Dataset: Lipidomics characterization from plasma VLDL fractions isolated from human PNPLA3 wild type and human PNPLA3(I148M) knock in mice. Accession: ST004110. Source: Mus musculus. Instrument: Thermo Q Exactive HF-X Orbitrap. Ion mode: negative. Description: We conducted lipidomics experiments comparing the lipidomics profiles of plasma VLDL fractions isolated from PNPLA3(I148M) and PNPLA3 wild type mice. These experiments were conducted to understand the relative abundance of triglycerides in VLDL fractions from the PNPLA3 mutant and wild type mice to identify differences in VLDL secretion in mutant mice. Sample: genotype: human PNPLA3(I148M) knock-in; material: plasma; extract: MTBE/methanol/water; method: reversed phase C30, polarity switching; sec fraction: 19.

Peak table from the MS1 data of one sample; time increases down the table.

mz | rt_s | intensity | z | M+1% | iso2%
458.9132 | 63 | 1.1e5 | - | - | -
235.9193 | 63 | 5.9e4 | - | - | -
204.0174 | 63 | 1.9e5 | - | - | -
494.8716 | 63 | 1.6e5 | - | - | -
508.8880 | 63 | 1.3e5 | - | - | -
219.0099 | 63 | 1.2e5 | - | - | -
460.9105 | 63 | 1.2e5 | - | - | -
320.9033 | 63 | 1.0e5 | - | - | -
542.8492 | 63 | 8.8e4 | - | - | -
219.8784 | 63 | 6.6e4 | - | - | -
227.9896 | 63 | 5.8e4 | - | - | -
221.8790 | 63 | 5.7e4 | - | - | -
492.8561 | 63 | 5.2e4 | - | - | -
244.9081 | 64 | 2.2e5 | - | - | -
246.9058 | 64 | 2.1e5 | - | - | -
374.9068 | 64 | 8.4e4 | - | - | -
530.8294 | 64 | 7.9e4 | - | - | -
227.8940 | 64 | 6.8e4 | - | - | -
220.8774 | 64 | 6.5e4 | - | - | -
512.8806 | 64 | 6.1e4 | - | - | -
209.8399 | 64 | 5.1e4 | - | - | -
492.8744 | 65 | 1.5e5 | - | - | -
209.8276 | 65 | 6.9e4 | - | - | -
568.8402 | 65 | 6.6e4 | - | - | -
375.8949 | 65 | 6.4e4 | - | - | -
578.8694 | 65 | 5.7e4 | - | - | -
646.8565 | 66 | 5.1e4 | - | - | -
248.9494 | 67 | 1.6e5 | - | - | -
510.8833 | 67 | 1.3e5 | - | - | -
496.8687 | 67 | 1.2e5 | - | - | -
528.8326 | 67 | 1.1e5 | - | - | -
241.1446 | 67 | 9.2e4 | - | - | -
474.9266 | 67 | 6.0e4 | - | - | -
498.8655 | 67 | 5.6e4 | - | - | -
399.9344 | 67 | 5.1e4 | - | - | -
227.0714 | 68 | 1.6e5 | - | - | -
432.8655 | 68 | 7.7e4 | - | - | -
452.9234 | 68 | 6.2e4 | - | - | -
225.0073 | 68 | 6.1e4 | - | - | -
466.9449 | 68 | 5.4e4 | - | - | -
